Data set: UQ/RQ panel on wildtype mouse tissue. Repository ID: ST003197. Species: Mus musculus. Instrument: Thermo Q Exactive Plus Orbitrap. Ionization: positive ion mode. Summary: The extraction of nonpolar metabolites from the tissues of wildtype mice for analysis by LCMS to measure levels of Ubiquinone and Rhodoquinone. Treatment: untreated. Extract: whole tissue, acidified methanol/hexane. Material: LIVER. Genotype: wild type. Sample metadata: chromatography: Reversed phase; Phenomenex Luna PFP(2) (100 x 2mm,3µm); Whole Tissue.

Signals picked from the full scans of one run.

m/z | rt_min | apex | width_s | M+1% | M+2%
895.362 | 9.71 | 1.5e4 | 1 | - | -
837.612 | 9.71 | 1.5e4 | 1 | - | -
773.553 | 9.71 | 1.3e4 | 2 | - | -
807.415 | 9.71 | 3.2e4 | 2 | - | -
809.430 | 9.71 | 2.7e4 | 1 | - | -
980.378 | 9.71 | 2.3e4 | 2 | 57 | -
934.324 | 9.71 | 2.3e4 | 1 | - | -
887.709 | 9.71 | 1.9e4 | 1 | - | -
677.688 | 9.71 | 1.3e4 | 1 | - | -
845.440 | 9.71 | 2.9e4 | 1 | - | -
606.792 | 9.71 | 2.9e4 | 1 | - | -
921.365 | 9.71 | 2.8e4 | 1 | - | -
815.537 | 9.71 | 2.6e4 | 2 | - | -
651.450 | 9.71 | 2.0e4 | 3 | - | -
676.449 | 9.71 | 1.8e4 | 2 | - | -
954.363 | 9.71 | 1.6e4 | 1 | - | -
770.429 | 9.71 | 1.6e4 | 2 | - | -
813.630 | 9.71 | 1.6e4 | 2 | - | -
611.247 | 9.71 | 1.5e4 | 3 | - | -
640.720 | 9.71 | 1.4e4 | 1 | - | -
748.533 | 9.71 | 1.3e4 | 2 | - | -
648.676 | 9.71 | 2.9e4 | 2 | - | -
810.621 | 9.71 | 2.6e4 | 1 | - | -
742.532 | 9.71 | 2.1e4 | 2 | - | -
662.720 | 9.71 | 1.8e4 | 2 | - | -
818.429 | 9.71 | 1.7e4 | 1 | - | -
821.610 | 9.71 | 1.6e4 | 3 | - | -
692.919 | 9.71 | 1.6e4 | 2 | - | -
681.699 | 9.71 | 1.6e4 | 2 | - | -
800.640 | 9.71 | 1.5e4 | 1 | - | -
835.606 | 9.71 | 1.4e4 | 2 | - | -
746.534 | 9.71 | 1.3e4 | 2 | - | -
885.713 | 9.72 | 2.8e4 | 2 | - | -
871.724 | 9.72 | 2.3e4 | 1 | - | -
688.717 | 9.72 | 1.9e4 | 2 | - | -
661.710 | 9.72 | 1.8e4 | 2 | - | -
820.612 | 9.72 | 1.6e4 | 2 | - | -
675.693 | 9.72 | 1.4e4 | 1 | - | -
607.775 | 9.72 | 1.4e4 | 2 | - | -
962.353 | 9.72 | 1.3e4 | 1 | - | -
